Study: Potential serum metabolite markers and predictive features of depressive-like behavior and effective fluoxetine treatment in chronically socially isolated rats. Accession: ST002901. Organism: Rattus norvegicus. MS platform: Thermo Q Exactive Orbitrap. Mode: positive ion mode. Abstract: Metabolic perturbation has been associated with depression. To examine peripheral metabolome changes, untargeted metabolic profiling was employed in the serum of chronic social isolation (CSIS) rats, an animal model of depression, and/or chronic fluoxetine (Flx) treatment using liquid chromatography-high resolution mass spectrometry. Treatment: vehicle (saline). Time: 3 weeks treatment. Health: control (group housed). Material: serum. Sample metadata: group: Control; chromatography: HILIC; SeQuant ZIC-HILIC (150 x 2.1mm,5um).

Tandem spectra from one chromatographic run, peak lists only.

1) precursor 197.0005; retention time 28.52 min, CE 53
[72.9373, 83],[86.6980, 83],[98.1574, 100]

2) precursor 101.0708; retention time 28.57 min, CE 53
[58.0293, 8],[59.0325, 4],[60.0448, 100]

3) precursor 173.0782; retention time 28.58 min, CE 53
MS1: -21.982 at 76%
[53.0832, 88],[61.6162, 90],[67.2954, 100],[82.8957, 89]

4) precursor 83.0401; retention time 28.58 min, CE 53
[61.5302, 72],[74.0967, 100]

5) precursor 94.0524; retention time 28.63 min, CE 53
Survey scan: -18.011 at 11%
[54.0342, 100],[60.2171, 73]

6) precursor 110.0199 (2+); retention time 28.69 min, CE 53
[53.8870, 38],[91.9518, 100],[118.8487, 47],[151.3374, 45],[161.1269, 52],[191.7502, 54]

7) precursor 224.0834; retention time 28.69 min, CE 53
[55.9349, 12],[56.9427, 99],[72.9374, 100],[82.8911, 6],[90.9479, 21],[113.9640, 44],[116.0628, 9],[125.0159, 35],[131.9750, 33],[141.9590, 9],[154.9893, 7],[159.9701, 14],[169.9084, 7]

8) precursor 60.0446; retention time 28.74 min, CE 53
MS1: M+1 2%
[60.0449, 100],[60.0560, 18],[60.0812, 11]

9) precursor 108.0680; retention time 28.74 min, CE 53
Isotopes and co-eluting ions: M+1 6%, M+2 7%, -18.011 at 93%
[60.4555, 100],[69.8983, 99],[73.0088, 84]

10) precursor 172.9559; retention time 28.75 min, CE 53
[55.8103, 31],[80.2188, 33],[86.0968, 100],[89.6385, 33],[91.9506, 61],[93.6010, 36],[93.8029, 36],[152.8893, 37]

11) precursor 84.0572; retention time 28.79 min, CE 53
[56.0500, 100],[74.0965, 52]

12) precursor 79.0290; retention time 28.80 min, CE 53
[52.0187, 100]
